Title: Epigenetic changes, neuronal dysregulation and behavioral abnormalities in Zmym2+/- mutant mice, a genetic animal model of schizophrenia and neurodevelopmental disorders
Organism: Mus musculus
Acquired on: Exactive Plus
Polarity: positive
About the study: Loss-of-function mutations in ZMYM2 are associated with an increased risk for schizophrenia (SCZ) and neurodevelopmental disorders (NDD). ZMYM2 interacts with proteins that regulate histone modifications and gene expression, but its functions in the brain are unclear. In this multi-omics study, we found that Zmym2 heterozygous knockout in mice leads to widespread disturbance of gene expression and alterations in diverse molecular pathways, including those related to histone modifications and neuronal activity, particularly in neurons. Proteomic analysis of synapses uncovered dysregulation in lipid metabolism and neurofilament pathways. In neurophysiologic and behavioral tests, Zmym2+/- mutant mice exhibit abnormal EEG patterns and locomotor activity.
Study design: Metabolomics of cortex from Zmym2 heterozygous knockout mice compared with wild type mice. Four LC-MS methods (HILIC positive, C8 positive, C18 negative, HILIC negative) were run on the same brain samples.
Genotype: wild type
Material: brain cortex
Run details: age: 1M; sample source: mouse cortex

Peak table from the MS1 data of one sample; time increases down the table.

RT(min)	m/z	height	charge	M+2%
0.36	449.153	7.2e5	1	-
0.43	238.067	2.1e5	-	-
0.56	290.847	2.0e5	-	-
0.56	274.873	2.0e5	-	-
0.56	429.239	1.1e5	1	8
0.57	265.111	2.1e5	1	4
0.57	364.053	1.3e5	1	7
0.57	380.026	1.2e5	-	-
0.57	222.988	3.5e5	1	14
0.57	459.036	7.1e4	1	18
0.58	222.028	5.5e5	1	6
0.58	449.117	2.1e5	1	7
0.58	433.143	1.0e5	-	-
0.58	465.091	9.0e4	1	-
0.58	339.057	7.5e4	-	-
0.58	323.083	2.0e5	1	7
0.58	454.153	1.4e5	-	-
0.58	307.109	1.1e5	-	-
0.58	260.196	7.2e4	-	-
0.59	432.171	1.9e5	1	11
0.59	448.098	1.4e5	1	-
0.59	438.179	9.8e4	-	-
0.59	469.153	9.2e4	-	-
0.59	301.101	7.1e4	-	-
0.59	285.128	4.8e5	1	-
0.59	416.197	2.6e5	1	-
0.59	282.048	2.0e5	1	8
0.59	389.179	1.2e5	1	-
0.59	397.144	1.1e5	1	-
0.60	231.170	1.3e5	1	-
0.60	315.142	1.1e5	1	-
0.60	282.119	1.4e5	1	-
0.62	245.160	9.0e4	-	-
0.63	438.113	1.1e5	1	7
0.63	422.139	3.5e5	-	-
0.63	284.098	2.3e5	1	-
0.63	248.149	8.7e4	-	-
0.64	577.123	8.9e4	1	-
0.64	269.087	4.5e5	1	-
0.65	415.156	1.4e5	1	-
